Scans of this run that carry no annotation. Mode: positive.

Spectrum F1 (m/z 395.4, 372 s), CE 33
mz,intensity
153.0,100
264.0,4
265.0,28

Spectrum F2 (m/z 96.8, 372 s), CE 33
mz,intensity
95.9,100
96.8,44

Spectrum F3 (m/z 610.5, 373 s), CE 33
mz,intensity
245.2,2
263.3,6
313.4,100
331.3,3
337.4,55
355.1,7
575.7,65
592.9,5
593.7,15

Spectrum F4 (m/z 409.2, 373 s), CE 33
mz,intensity
152.0,2
152.9,100
264.2,2
265.0,14
278.7,3
283.1,80

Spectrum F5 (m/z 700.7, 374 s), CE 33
mz,intensity
429.3,2
683.4,100

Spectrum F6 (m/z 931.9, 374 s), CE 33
mz,intensity
405.4,2
491.4,7
519.5,3
653.5,100
654.5,25
681.5,43
682.6,11
769.7,8
770.8,3

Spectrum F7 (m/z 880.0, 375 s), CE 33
mz,intensity
287.1,19
539.5,21
540.4,17
563.7,8
577.0,10
577.8,75
578.7,77
579.7,100
580.8,19
598.2,11
599.4,19
600.5,51
601.7,98
602.7,61
603.8,23
604.7,40
605.7,58
606.9,27
607.8,32
619.7,14
793.6,15
830.0,10
843.5,37
844.7,13
860.3,13
861.1,20
861.8,56
862.7,16

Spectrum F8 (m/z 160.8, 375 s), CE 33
mz,intensity
127.9,6
129.0,100
143.0,11
144.0,9
161.2,2

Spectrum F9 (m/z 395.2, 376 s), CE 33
mz,intensity
153.0,100
264.2,4
264.9,25

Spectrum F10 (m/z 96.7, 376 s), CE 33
mz,intensity
95.8,100
96.9,30

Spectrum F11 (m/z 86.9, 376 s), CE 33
mz,intensity
86.0,7
86.9,100

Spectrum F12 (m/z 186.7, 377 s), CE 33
mz,intensity
82.0,2
87.8,6
122.9,3
127.1,3
140.0,2
142.1,4
150.9,10
151.9,2
153.8,21
155.0,37
158.0,3
159.0,2
168.2,24
169.0,100
170.1,15
171.8,4
173.1,2
186.9,3

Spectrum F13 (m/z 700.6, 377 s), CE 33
mz,intensity
357.4,3
429.3,5
681.7,4
683.5,100

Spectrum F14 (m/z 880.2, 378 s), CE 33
mz,intensity
283.0,4
287.2,7
305.1,2
323.1,2
575.5,6
597.3,6
601.7,100
602.7,33
603.8,5
618.2,4
619.5,8
620.7,2
637.7,3
780.0,2
832.9,3
833.6,5
860.7,7
861.5,15
862.6,4
863.4,3

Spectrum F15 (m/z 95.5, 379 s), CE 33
mz,intensity
94.9,59
95.9,100

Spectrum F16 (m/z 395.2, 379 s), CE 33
mz,intensity
153.0,100
264.4,9
265.0,23

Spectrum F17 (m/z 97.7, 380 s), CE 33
mz,intensity
55.0,1
68.9,2
97.9,100

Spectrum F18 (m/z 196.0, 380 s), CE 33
mz,intensity
163.7,100
178.0,3
181.9,4

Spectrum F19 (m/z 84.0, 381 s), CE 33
mz,intensity
83.9,100

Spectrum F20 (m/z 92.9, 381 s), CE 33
mz,intensity
60.8,3
90.9,1
93.0,100

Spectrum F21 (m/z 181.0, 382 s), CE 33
mz,intensity
132.2,7
133.0,60
134.0,100
135.0,21
147.9,4
148.9,37
161.3,3
162.3,10
163.0,33
164.1,4

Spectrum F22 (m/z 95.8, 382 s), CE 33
mz,intensity
94.9,100
95.8,95

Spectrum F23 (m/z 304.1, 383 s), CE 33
mz,intensity
111.1,2
199.1,21
270.8,3
271.8,4
285.3,4
286.3,10
286.9,100
289.8,2

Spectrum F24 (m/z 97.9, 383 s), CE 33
mz,intensity
68.8,2
98.0,100

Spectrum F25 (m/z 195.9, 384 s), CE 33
mz,intensity
163.9,100
181.7,4

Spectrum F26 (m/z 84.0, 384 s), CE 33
mz,intensity
73.9,1
83.9,100

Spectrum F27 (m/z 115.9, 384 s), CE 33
mz,intensity
83.0,3
83.9,100
87.9,2
96.9,8
97.9,3
115.9,95

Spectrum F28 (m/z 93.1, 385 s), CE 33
mz,intensity
60.8,3
74.0,1
75.0,1
92.9,100

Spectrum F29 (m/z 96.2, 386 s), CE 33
mz,intensity
94.9,78
95.8,100

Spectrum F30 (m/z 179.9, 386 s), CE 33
mz,intensity
123.0,3
132.0,25
133.1,75
134.0,33
135.0,11
145.0,2
146.9,6
148.0,9
151.0,10
152.0,5
160.4,2
161.1,10
162.1,19
163.1,100
180.0,3

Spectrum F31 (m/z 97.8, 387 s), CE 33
mz,intensity
69.0,1
98.0,100

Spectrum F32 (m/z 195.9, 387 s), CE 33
mz,intensity
163.9,100
181.8,4

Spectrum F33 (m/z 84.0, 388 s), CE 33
mz,intensity
84.0,100

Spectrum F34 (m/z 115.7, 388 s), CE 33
mz,intensity
70.0,2
83.8,100
86.8,3
87.9,2
96.9,11
97.9,3
115.9,93

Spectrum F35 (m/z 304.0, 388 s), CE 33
mz,intensity
111.0,2
199.1,21
285.5,3
286.8,100

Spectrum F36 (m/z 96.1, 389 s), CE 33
mz,intensity
67.9,1
95.9,100

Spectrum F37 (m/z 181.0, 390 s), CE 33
mz,intensity
132.1,5
133.1,66
134.1,100
135.1,20
148.8,10
161.0,2
162.2,8
163.1,34
164.2,3

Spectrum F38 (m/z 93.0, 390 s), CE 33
mz,intensity
60.9,3
74.7,2
92.9,100

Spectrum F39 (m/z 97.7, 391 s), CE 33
mz,intensity
54.9,1
69.0,2
97.9,100

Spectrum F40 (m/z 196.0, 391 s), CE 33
mz,intensity
163.9,100
181.7,5

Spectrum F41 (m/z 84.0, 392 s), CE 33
mz,intensity
83.9,100

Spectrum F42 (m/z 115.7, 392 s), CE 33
mz,intensity
70.0,2
83.9,100
86.9,3
88.0,3
96.9,11
97.9,3
116.0,94

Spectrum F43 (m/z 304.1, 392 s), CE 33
mz,intensity
199.2,20
271.8,2
285.6,5
286.8,100

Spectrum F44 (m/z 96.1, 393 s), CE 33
mz,intensity
94.9,100
95.9,95

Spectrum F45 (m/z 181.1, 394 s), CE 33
mz,intensity
132.0,3
133.0,72
133.9,100
135.0,24
149.0,11
161.0,3
161.9,6
163.0,30
164.1,3

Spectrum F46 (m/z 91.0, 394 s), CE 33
mz,intensity
90.0,100
91.0,22

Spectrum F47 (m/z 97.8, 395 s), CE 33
mz,intensity
54.9,1
68.8,2
97.8,100

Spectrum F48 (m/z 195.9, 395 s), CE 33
mz,intensity
162.9,4
163.9,100
181.8,5

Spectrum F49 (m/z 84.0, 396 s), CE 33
mz,intensity
83.9,100

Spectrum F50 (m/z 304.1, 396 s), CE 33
mz,intensity
111.0,2
198.6,2
199.3,16
271.9,2
285.4,3
286.2,9
286.8,100

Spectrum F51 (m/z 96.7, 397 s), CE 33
mz,intensity
68.9,1
96.9,100

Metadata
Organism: Nicotiana tabacum
Sample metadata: material: leaf; method: LC-MS positive ion mode, Thermo LTQ; strain: White Burley
Project: M-CMV infected Nicotiana tabacum
